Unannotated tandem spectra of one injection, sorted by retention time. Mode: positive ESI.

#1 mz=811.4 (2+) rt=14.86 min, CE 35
mz_array = [736.6,680.1,737.4,723.0,666.5,680.9,788.1,1164.4,1165.5,1222.5,665.8,722.4,1221.5,1065.4,793.2,1066.4,1166.5,728.1,794.0,789.0,994.4,1223.4,308.2]
intensity_array = [1.000,0.596,0.167,0.160,0.156,0.153,0.149,0.142,0.140,0.097,0.084,0.082,0.080,0.076,0.070,0.058,0.057,0.055,0.043,0.041,0.040,0.035,0.033]

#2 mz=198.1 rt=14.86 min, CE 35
mz_array = [181.1]
intensity_array = [1.000]

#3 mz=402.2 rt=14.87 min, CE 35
mz_array = [253.0,384.4,294.9,312.3,390.5,392.9,223.0,383.6,310.1,259.0,389.6,197.3,145.2,385.3,228.3,378.0,235.3,169.1,240.2,195.2,237.0,351.3,128.9,243.2,314.2,305.1,362.8,366.2,174.8,250.3,157.3,245.4,163.0,221.4]
intensity_array = [1.000,0.455,0.331,0.244,0.235,0.211,0.187,0.165,0.149,0.135,0.126,0.119,0.114,0.111,0.104,0.092,0.083,0.078,0.071,0.068,0.058,0.052,0.050,0.045,0.044,0.044,0.042,0.041,0.035,0.033,0.030,0.030,0.030,0.030]

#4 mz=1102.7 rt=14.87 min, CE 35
mz_array = [666.4,665.2,1084.5,1044.4,648.3,486.3,647.2,485.4,487.3,893.3,339.3,989.6,608.3,607.2,633.3,504.2,515.3,892.4,536.1,632.2,1074.6,835.3,970.6,971.5,860.4,745.3]
intensity_array = [1.000,0.790,0.379,0.313,0.273,0.172,0.149,0.130,0.087,0.084,0.077,0.075,0.073,0.072,0.058,0.052,0.048,0.047,0.044,0.043,0.042,0.041,0.036,0.035,0.032,0.031]

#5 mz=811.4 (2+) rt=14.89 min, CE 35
mz_array = [736.6,680.4,679.7,1164.5,737.4,722.7,1165.5,788.1,666.5,665.8,1221.5,1222.5,1065.4,727.8,1066.5,793.5,994.3,788.9,792.8,1166.6,723.6,995.4,671.6]
intensity_array = [1.000,0.482,0.303,0.187,0.186,0.176,0.164,0.147,0.140,0.122,0.101,0.081,0.080,0.066,0.063,0.057,0.048,0.048,0.042,0.042,0.039,0.037,0.035]

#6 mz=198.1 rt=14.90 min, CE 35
mz_array = [181.1]
intensity_array = [1.000]

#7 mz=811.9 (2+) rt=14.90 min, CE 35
mz_array = [737.1,680.6,736.5,1165.5,679.9,666.2,788.5,722.9,667.0,1222.5,1166.5,1066.5,794.0,1164.5,723.6,1065.5,728.6,1223.5,793.3,1221.6,681.4,727.8,995.4]
intensity_array = [1.000,0.589,0.227,0.208,0.198,0.198,0.174,0.159,0.107,0.104,0.089,0.086,0.083,0.077,0.066,0.064,0.063,0.061,0.054,0.053,0.052,0.040,0.037]

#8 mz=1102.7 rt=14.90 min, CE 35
mz_array = [666.3,665.2,1084.5,1044.3,648.3,486.2,647.2,485.3,893.3,607.3,504.3,608.4,746.4,892.2,989.4,599.3,487.3,339.2,971.4,340.1,835.4,1074.4,713.4,536.1,875.6,874.4,834.3,505.3,988.6]
intensity_array = [1.000,0.687,0.460,0.382,0.248,0.209,0.135,0.134,0.120,0.105,0.100,0.100,0.085,0.082,0.072,0.070,0.069,0.058,0.046,0.044,0.042,0.042,0.039,0.038,0.035,0.032,0.031,0.030,0.030]

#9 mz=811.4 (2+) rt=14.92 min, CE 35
mz_array = [736.6,680.1,666.1,1164.5,722.7,737.5,1165.5,788.1,1222.5,681.1,1065.4,1221.5,1066.4,793.3,1166.5,666.9,794.0,994.5,727.7,308.2,728.4]
intensity_array = [1.000,0.654,0.232,0.172,0.170,0.149,0.143,0.128,0.105,0.101,0.101,0.090,0.055,0.051,0.051,0.043,0.043,0.041,0.035,0.035,0.031]

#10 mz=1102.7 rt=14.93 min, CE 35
mz_array = [666.3,665.2,1044.3,1084.6,648.3,486.2,647.2,485.1,608.2,607.2,892.3,339.1,1083.6,893.3,504.2,875.1,340.1,632.0,505.3,487.3,971.5,357.1,514.4,745.4,1074.5]
intensity_array = [1.000,0.615,0.288,0.279,0.253,0.186,0.181,0.171,0.111,0.085,0.071,0.059,0.059,0.055,0.051,0.049,0.048,0.048,0.043,0.043,0.037,0.034,0.034,0.031,0.030]

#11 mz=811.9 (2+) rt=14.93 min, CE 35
mz_array = [736.7,680.2,737.4,681.0,666.2,788.5,1165.4,722.7,667.0,1166.4,1222.5,793.6,1164.5,1066.5,723.4,728.0,1223.4,1065.4,995.5,1221.4,789.3,1067.4,994.5,671.7,794.6,1137.5,308.2,1167.5]
intensity_array = [1.000,0.710,0.678,0.417,0.301,0.292,0.249,0.179,0.147,0.140,0.136,0.136,0.129,0.117,0.110,0.082,0.074,0.060,0.052,0.050,0.050,0.047,0.044,0.039,0.037,0.034,0.032,0.031]

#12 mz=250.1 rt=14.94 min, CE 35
mz_array = [136.1,173.0]
intensity_array = [1.000,0.036]

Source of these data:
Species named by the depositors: Spinacia oleracea
Acquired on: LTQ-FT (Thermo Fisher Scientific)
This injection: organism: Spinacia oleracea; cultivar: Wasesaradaakari; tissue: leaf
